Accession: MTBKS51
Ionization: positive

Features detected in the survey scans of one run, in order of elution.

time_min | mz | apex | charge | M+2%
17.06 | 336.301 | 6.2e1 | - | -
17.06 | 906.724 | 4.9e1 | - | -
17.06 | 352.309 | 4.9e1 | - | -
17.07 | 616.472 | 1.2e2 | - | -
17.07 | 703.558 | 1.2e2 | - | -
17.07 | 568.578 | 1.1e2 | - | -
17.07 | 423.355 | 1.0e2 | - | -
17.07 | 558.485 | 1.0e2 | - | -
17.07 | 554.569 | 9.5e1 | - | -
17.07 | 476.412 | 9.1e1 | - | -
17.07 | 312.329 | 9.0e1 | - | -
17.07 | 408.358 | 8.6e1 | - | -
17.07 | 425.379 | 7.9e1 | - | -
17.07 | 610.507 | 7.2e1 | - | -
17.07 | 788.614 | 6.8e1 | - | -
17.07 | 713.608 | 6.6e1 | - | -
17.07 | 920.725 | 6.5e1 | 1 | -
17.07 | 533.372 | 6.5e1 | - | -
17.07 | 511.392 | 5.4e1 | - | -
17.07 | 456.447 | 4.9e1 | - | -
17.07 | 368.313 | 4.9e1 | - | -
17.07 | 906.737 | 4.0e1 | - | -
17.08 | 441.363 | 1.2e2 | - | -
17.08 | 503.426 | 1.2e2 | - | -
17.08 | 530.441 | 1.1e2 | - | -
17.08 | 499.401 | 1.0e2 | - | -
17.08 | 746.573 | 9.6e1 | 1 | -
17.08 | 448.379 | 7.6e1 | - | -
17.08 | 649.657 | 7.4e1 | - | -
17.08 | 426.392 | 6.8e1 | - | -
17.08 | 654.608 | 6.8e1 | - | -
17.08 | 689.668 | 5.7e1 | - | -
17.08 | 704.542 | 5.4e1 | - | -
17.08 | 481.338 | 5.0e1 | - | -
17.08 | 427.399 | 4.8e1 | - | -
17.08 | 251.182 | 3.7e1 | - | -
17.09 | 527.432 | 1.2e2 | - | -
17.09 | 599.502 | 1.0e2 | - | -
17.09 | 539.525 | 9.1e1 | - | -
17.09 | 488.408 | 8.7e1 | - | -
17.09 | 683.564 | 7.4e1 | - | -
17.09 | 596.495 | 7.3e1 | - | -
17.09 | 688.674 | 7.1e1 | - | -
17.09 | 630.493 | 7.0e1 | - | -
17.09 | 500.411 | 6.9e1 | - | -
17.09 | 705.538 | 6.8e1 | - | -
17.09 | 671.576 | 6.8e1 | - | -
17.09 | 472.367 | 6.0e1 | - | -
17.09 | 146.984 | 5.5e1 | - | -
17.09 | 541.543 | 4.8e1 | - | -
17.10 | 495.448 | 1.1e2 | - | -
17.10 | 492.439 | 1.0e2 | - | -
17.10 | 627.530 | 9.4e1 | - | -
17.10 | 698.613 | 9.1e1 | - | -
17.10 | 611.524 | 8.4e1 | - | -
17.10 | 435.368 | 7.3e1 | - | -
17.10 | 486.399 | 6.9e1 | - | -
17.10 | 354.289 | 6.7e1 | - | -
17.10 | 434.365 | 5.8e1 | - | -
17.10 | 718.551 | 4.0e1 | - | -
17.10 | 195.124 | 3.9e1 | - | -
17.11 | 605.567 | 1.0e2 | - | -
17.11 | 381.322 | 8.1e1 | - | -
17.12 | 616.579 | 1.2e2 | - | -
17.12 | 544.472 | 9.6e1 | - | -
17.12 | 712.618 | 9.6e1 | - | -
17.12 | 450.401 | 9.5e1 | - | -
17.12 | 411.361 | 9.5e1 | - | -
17.12 | 597.502 | 8.6e1 | - | -
17.12 | 394.342 | 8.2e1 | - | -
17.12 | 313.237 | 7.7e1 | - | -
17.12 | 663.466 | 6.2e1 | - | -
17.12 | 729.602 | 4.7e1 | - | -
17.12 | 229.141 | 4.0e1 | - | -
17.12 | 543.449 | 1.2e2 | - | -
17.12 | 461.379 | 1.1e2 | - | -
17.12 | 481.435 | 1.0e2 | - | -
17.12 | 593.585 | 9.9e1 | - | -
17.12 | 512.511 | 9.3e1 | - | -
17.12 | 273.171 | 9.2e1 | - | -
17.12 | 490.427 | 8.1e1 | - | -
17.12 | 422.363 | 7.9e1 | - | -
17.12 | 690.675 | 7.4e1 | - | -
17.12 | 672.643 | 6.2e1 | - | -
17.12 | 751.526 | 5.9e1 | - | -
17.12 | 704.704 | 5.7e1 | - | -
17.12 | 322.297 | 5.6e1 | - | -
17.12 | 791.602 | 5.4e1 | - | -
17.13 | 379.301 | 1.2e2 | - | -
17.13 | 521.476 | 1.2e2 | - | -
17.13 | 585.488 | 1.2e2 | - | -
17.13 | 451.394 | 1.2e2 | - | -
17.13 | 519.459 | 1.1e2 | - | -
17.13 | 449.381 | 1.1e2 | - | -
17.13 | 477.418 | 1.0e2 | - | -
17.13 | 515.427 | 9.5e1 | - | -
17.13 | 502.412 | 9.0e1 | - | -
17.13 | 555.464 | 9.0e1 | - | -
17.13 | 397.346 | 6.9e1 | - | -
17.14 | 533.477 | 1.2e2 | - | -
17.14 | 537.513 | 1.1e2 | - | -
17.14 | 504.437 | 1.1e2 | - | -
17.14 | 613.524 | 1.0e2 | - | -
17.14 | 698.601 | 9.9e1 | - | -
17.14 | 699.598 | 9.0e1 | - | -
17.14 | 539.532 | 7.9e1 | - | -
17.14 | 417.315 | 7.6e1 | - | -
17.14 | 457.349 | 6.6e1 | - | -
17.14 | 688.528 | 6.5e1 | - | -
17.14 | 427.389 | 4.8e1 | - | -
17.15 | 415.300 | 1.0e2 | - | -
17.15 | 425.372 | 9.4e1 | - | -
17.15 | 660.639 | 8.3e1 | - | -
17.15 | 540.442 | 8.3e1 | - | -
17.15 | 744.586 | 7.7e1 | 1 | -
17.15 | 740.640 | 6.6e1 | - | -
17.15 | 623.622 | 6.6e1 | - | -
17.15 | 716.560 | 6.4e1 | - | -
17.15 | 368.307 | 6.0e1 | - | -
17.15 | 470.458 | 5.1e1 | - | -
17.15 | 834.254 | 3.9e1 | - | -
17.15 | 182.193 | 3.6e1 | - | -
17.15 | 763.536 | 3.4e1 | - | -
17.16 | 464.413 | 9.8e1 | - | -
17.16 | 429.317 | 9.4e1 | - | -
17.16 | 526.536 | 9.0e1 | - | -
17.16 | 658.632 | 8.4e1 | - | -
17.16 | 672.533 | 8.4e1 | - | -
17.16 | 611.188 | 7.1e1 | - | -
17.16 | 436.382 | 7.0e1 | - | -
17.16 | 444.351 | 5.3e1 | - | -
17.16 | 382.337 | 4.7e1 | - | -
17.16 | 215.124 | 4.3e1 | - | -
17.16 | 706.531 | 4.2e1 | - | -
17.16 | 569.592 | 3.9e1 | - | -
17.17 | 598.516 | 1.1e2 | - | -
17.17 | 379.306 | 1.1e2 | - | -
17.17 | 639.546 | 9.3e1 | - | -
17.17 | 659.524 | 9.2e1 | - | -
17.17 | 567.563 | 8.4e1 | - | -
17.17 | 358.267 | 5.7e1 | - | -
17.17 | 688.683 | 5.0e1 | - | -
17.17 | 473.369 | 1.2e2 | - | -
17.17 | 465.409 | 1.2e2 | - | -
17.17 | 393.316 | 1.1e2 | - | -
17.17 | 646.613 | 1.1e2 | - | -
17.17 | 525.514 | 9.8e1 | - | -
17.17 | 610.629 | 9.5e1 | - | -
17.17 | 541.446 | 9.0e1 | - | -
17.17 | 652.673 | 7.1e1 | - | -
17.17 | 403.304 | 6.8e1 | - | -
17.17 | 383.331 | 6.4e1 | - | -
17.17 | 336.296 | 5.6e1 | - | -
17.17 | 413.277 | 5.1e1 | - | -
17.17 | 772.609 | 4.3e1 | - | -
17.17 | 759.596 | 3.9e1 | - | -
17.18 | 505.443 | 1.2e2 | - | -
17.18 | 466.421 | 1.0e2 | - | -
17.18 | 597.509 | 1.0e2 | - | -
17.18 | 539.434 | 7.3e1 | - | -
17.18 | 623.517 | 7.1e1 | - | -
17.18 | 635.632 | 6.6e1 | - | -
17.18 | 715.592 | 6.2e1 | - | -
17.18 | 832.640 | 4.0e1 | 1 | -
17.18 | 598.628 | 3.8e1 | - | -
17.19 | 559.483 | 1.1e2 | - | -
17.19 | 518.459 | 1.1e2 | - | -
17.19 | 657.552 | 1.0e2 | - | -
17.19 | 475.394 | 1.0e2 | - | -
17.19 | 669.572 | 7.3e1 | - | -
17.19 | 486.395 | 6.7e1 | - | -
17.19 | 402.297 | 6.1e1 | - | -
17.19 | 555.569 | 4.8e1 | - | -
17.20 | 644.611 | 9.4e1 | - | -
17.20 | 619.578 | 8.6e1 | - | -
17.20 | 511.491 | 6.7e1 | - | -
17.20 | 553.445 | 6.3e1 | - | -
17.20 | 711.595 | 5.7e1 | - | -
17.20 | 426.393 | 5.3e1 | - | -
17.20 | 583.600 | 4.8e1 | - | -
17.21 | 565.548 | 9.7e1 | - | -
17.21 | 655.560 | 8.5e1 | - | -
17.21 | 497.475 | 7.0e1 | - | -
17.21 | 688.665 | 6.6e1 | - | -
17.21 | 434.366 | 5.2e1 | - | -
17.21 | 368.312 | 5.2e1 | - | -
17.21 | 793.558 | 4.8e1 | - | -
17.21 | 788.613 | 4.7e1 | - | -
17.21 | 458.367 | 4.2e1 | - | -
17.22 | 596.605 | 1.2e2 | - | -
17.22 | 558.484 | 1.1e2 | - | -
17.22 | 415.303 | 1.0e2 | - | -
17.22 | 553.545 | 8.0e1 | - | -
17.22 | 405.319 | 7.8e1 | - | -
17.22 | 701.572 | 7.5e1 | - | -
17.22 | 511.505 | 6.5e1 | - | -
17.22 | 609.618 | 6.4e1 | - | -
17.22 | 503.333 | 4.0e1 | - | -
17.22 | 359.248 | 3.5e1 | - | -
17.23 | 650.657 | 1.1e2 | - | -
17.23 | 624.633 | 1.1e2 | - | -
17.23 | 640.563 | 1.0e2 | - | -
17.23 | 533.480 | 9.7e1 | - | -
17.23 | 217.105 | 9.6e1 | - | -
17.23 | 652.662 | 8.2e1 | - | -
17.23 | 610.192 | 7.9e1 | - | -
17.23 | 435.365 | 7.7e1 | - | -
17.23 | 488.398 | 6.7e1 | - | -
17.23 | 719.556 | 6.3e1 | - | -
17.23 | 195.124 | 4.3e1 | - | -
17.23 | 352.309 | 4.0e1 | - | -
17.23 | 568.480 | 1.2e2 | - | -
17.23 | 597.504 | 8.0e1 | - | -
17.23 | 661.514 | 6.9e1 | - | -
17.23 | 690.681 | 6.2e1 | - | -
17.23 | 409.360 | 5.2e1 | - | -
17.23 | 369.313 | 5.0e1 | - | -
17.23 | 597.618 | 4.9e1 | - | -
17.23 | 732.550 | 4.0e1 | - | -
17.24 | 670.592 | 1.1e2 | - | -
17.24 | 526.535 | 9.2e1 | - | -
17.24 | 380.329 | 9.0e1 | - | -
17.24 | 635.617 | 9.0e1 | - | -
17.24 | 437.378 | 8.9e1 | - | -
17.24 | 453.414 | 8.6e1 | - | -
17.24 | 593.576 | 7.9e1 | - | -
17.24 | 385.297 | 7.0e1 | - | -
17.24 | 706.565 | 5.3e1 | - | -
17.24 | 322.292 | 4.9e1 | - | -
17.24 | 339.341 | 3.3e1 | - | -
17.25 | 546.492 | 1.2e2 | - | -
17.25 | 547.490 | 1.2e2 | - | -
17.25 | 599.515 | 1.1e2 | - | -
17.25 | 561.502 | 1.1e2 | - | -
17.25 | 501.404 | 9.3e1 | - | -
17.25 | 664.671 | 8.7e1 | 1 | -
17.25 | 671.565 | 8.3e1 | - | -
17.25 | 741.623 | 4.6e1 | - | -
17.25 | 547.375 | 4.0e1 | - | -
17.25 | 612.178 | 4.0e1 | - | -
17.25 | 149.023 | 3.6e1 | - | -
17.25 | 182.191 | 3.3e1 | - | -
17.26 | 447.358 | 9.1e1 | - | -
17.26 | 610.188 | 7.7e1 | - | -
17.26 | 686.559 | 7.5e1 | - | -
17.26 | 411.364 | 7.2e1 | - | -
17.26 | 747.572 | 6.8e1 | - | -
17.26 | 717.556 | 6.4e1 | 1 | -
17.26 | 630.484 | 6.3e1 | - | -
17.26 | 697.593 | 6.3e1 | - | -
17.26 | 724.639 | 5.4e1 | - | -
17.26 | 704.711 | 5.1e1 | - | -
17.26 | 706.717 | 4.8e1 | - | -
17.26 | 511.390 | 4.5e1 | - | -
17.27 | 537.504 | 1.2e2 | - | -
17.27 | 515.417 | 1.1e2 | - | -
17.27 | 429.313 | 1.0e2 | - | -
17.27 | 712.623 | 9.6e1 | - | -
17.27 | 554.560 | 9.1e1 | - | -
17.27 | 421.347 | 7.4e1 | - | -
17.27 | 512.520 | 7.3e1 | - | -
17.27 | 102.090 | 7.0e1 | - | -
17.27 | 470.458 | 5.3e1 | - | -
17.27 | 472.381 | 4.8e1 | - | -
17.27 | 259.155 | 3.3e1 | - | -
17.28 | 630.592 | 1.2e2 | - | -
17.28 | 455.389 | 1.1e2 | - | -
17.28 | 502.424 | 9.5e1 | - | -
17.28 | 525.510 | 8.7e1 | - | -
17.28 | 689.544 | 8.0e1 | - | -
17.28 | 488.403 | 7.9e1 | - | -
17.28 | 471.365 | 7.2e1 | - | -
17.28 | 611.519 | 6.6e1 | - | -
17.28 | 713.605 | 6.2e1 | - | -
17.28 | 354.287 | 5.8e1 | - | -
17.28 | 702.683 | 5.2e1 | - | -
17.28 | 398.366 | 4.8e1 | - | -
17.28 | 465.414 | 1.0e2 | - | -
17.28 | 698.602 | 9.7e1 | - | -
17.28 | 439.396 | 9.1e1 | - | -
17.28 | 685.573 | 8.9e1 | - | -
17.28 | 575.529 | 8.8e1 | - | -
17.28 | 420.335 | 7.6e1 | - | -
17.28 | 554.454 | 6.7e1 | - | -
17.28 | 760.596 | 5.2e1 | - | -
17.28 | 503.342 | 4.9e1 | - | -
17.28 | 461.287 | 4.2e1 | - | -
17.29 | 452.402 | 1.2e2 | - | -
17.29 | 593.557 | 1.1e2 | - | -
17.29 | 461.380 | 1.0e2 | - | -
17.29 | 393.318 | 8.4e1 | - | -
17.29 | 715.582 | 5.4e1 | - | -
17.29 | 718.724 | 4.3e1 | - | -
17.29 | 382.332 | 3.9e1 | - | -
17.29 | 416.311 | 3.7e1 | - | -
17.29 | 384.347 | 3.4e1 | - | -
17.30 | 535.484 | 1.2e2 | - | -
17.30 | 541.449 | 9.7e1 | - | -
17.30 | 758.598 | 5.3e1 | - | -
17.30 | 625.655 | 4.4e1 | - | -
17.30 | 352.302 | 3.5e1 | - | -
17.31 | 407.334 | 8.5e1 | - | -
17.31 | 380.324 | 8.3e1 | - | -
17.31 | 749.544 | 5.9e1 | - | -
17.31 | 791.568 | 4.9e1 | - | -
17.31 | 383.325 | 4.8e1 | - | -
17.31 | 547.377 | 4.2e1 | - | -
17.32 | 517.439 | 1.1e2 | - | -
17.32 | 516.440 | 8.6e1 | - | -
17.32 | 395.334 | 8.0e1 | - | -
17.32 | 728.604 | 7.9e1 | - | -
17.32 | 704.687 | 5.6e1 | - | -
17.33 | 589.512 | 1.2e2 | - | -
17.33 | 633.596 | 9.8e1 | - | -
17.33 | 583.481 | 8.3e1 | - | -
17.33 | 617.489 | 7.8e1 | - | -
17.33 | 702.696 | 5.8e1 | - | -
17.33 | 790.605 | 5.5e1 | - | -
17.33 | 369.317 | 4.6e1 | - | -
17.33 | 291.257 | 4.6e1 | - | -
17.33 | 444.338 | 4.5e1 | - | -
17.33 | 359.244 | 4.3e1 | - | -
17.33 | 434.375 | 3.9e1 | - | -
17.33 | 427.296 | 3.9e1 | - | -
17.33 | 679.457 | 3.8e1 | - | -
17.34 | 603.539 | 1.2e2 | - | -
17.34 | 680.493 | 1.1e2 | 1 | -
17.34 | 585.495 | 1.1e2 | - | -
17.34 | 589.522 | 1.0e2 | - | -
17.34 | 685.447 | 1.0e2 | - | -
17.34 | 610.632 | 9.7e1 | - | -
17.34 | 660.638 | 9.2e1 | - | -
17.34 | 453.412 | 8.0e1 | - | -
17.34 | 540.446 | 7.7e1 | - | -
17.34 | 683.555 | 6.9e1 | - | -
17.34 | 577.400 | 6.8e1 | - | -
17.34 | 736.562 | 6.6e1 | - | -
17.34 | 705.535 | 6.4e1 | - | -
17.34 | 685.588 | 6.1e1 | - | -
17.34 | 381.330 | 6.0e1 | - | -
17.34 | 583.605 | 5.8e1 | - | -
17.34 | 528.546 | 3.4e1 | - | -
17.34 | 731.508 | 1.0e2 | - | -
17.34 | 662.650 | 1.0e2 | - | -
17.34 | 747.551 | 1.0e2 | - | -
17.34 | 657.559 | 9.0e1 | - | -
17.34 | 746.568 | 8.1e1 | - | -
17.34 | 417.313 | 7.9e1 | - | -
17.34 | 641.553 | 6.9e1 | - | -
17.34 | 511.401 | 6.6e1 | - | -
17.34 | 715.610 | 5.9e1 | - | -
17.34 | 446.331 | 5.6e1 | - | -
17.34 | 406.334 | 4.7e1 | - | -
17.34 | 754.657 | 4.5e1 | - | -
17.34 | 352.308 | 4.0e1 | - | -
17.35 | 540.540 | 1.2e2 | - | -
17.35 | 684.595 | 1.0e2 | - | -
17.35 | 707.506 | 6.5e1 | - | -
17.35 | 761.602 | 4.9e1 | - | -
17.35 | 536.172 | 4.3e1 | - | -
17.35 | 434.369 | 4.2e1 | - | -
17.36 | 543.448 | 1.1e2 | - | -
17.36 | 464.411 | 9.7e1 | - | -
17.36 | 439.387 | 9.2e1 | - | -
17.36 | 726.637 | 8.5e1 | - | -
17.36 | 664.673 | 7.8e1 | - | -
17.36 | 678.687 | 6.8e1 | - | -
17.36 | 711.613 | 5.6e1 | - | -
17.36 | 706.707 | 3.9e1 | - | -
17.36 | 759.596 | 3.5e1 | - | -
17.37 | 591.556 | 1.1e2 | - | -
17.37 | 642.580 | 9.6e1 | - | -
17.37 | 605.573 | 9.2e1 | - | -
17.37 | 619.592 | 8.4e1 | - | -
17.37 | 501.414 | 8.1e1 | - | -
17.37 | 689.545 | 8.1e1 | - | -
17.37 | 676.672 | 7.7e1 | - | -
17.37 | 554.449 | 6.7e1 | - | -
17.37 | 691.510 | 4.4e1 | - | -
17.37 | 694.708 | 4.4e1 | - | -
17.37 | 398.348 | 3.9e1 | - | -
17.38 | 616.477 | 1.1e2 | - | -
17.38 | 480.441 | 1.1e2 | - | -
17.38 | 518.456 | 1.1e2 | - | -
17.38 | 559.481 | 1.0e2 | - | -
17.38 | 746.581 | 9.0e1 | - | -
17.38 | 629.533 | 8.9e1 | - | -
17.38 | 431.334 | 6.6e1 | - | -
17.38 | 399.317 | 6.5e1 | - | -
17.38 | 660.501 | 6.0e1 | - | -
17.38 | 426.397 | 5.8e1 | - | -
17.38 | 525.421 | 5.2e1 | - | -
17.39 | 650.651 | 1.1e2 | - | -
17.39 | 670.590 | 9.8e1 | - | -
17.39 | 953.688 | 7.8e1 | - | -
17.39 | 612.173 | 7.2e1 | - | -
17.39 | 394.347 | 7.2e1 | - | -
17.39 | 713.604 | 6.4e1 | - | -
17.39 | 772.252 | 5.8e1 | - | -
17.39 | 433.346 | 5.8e1 | - | -
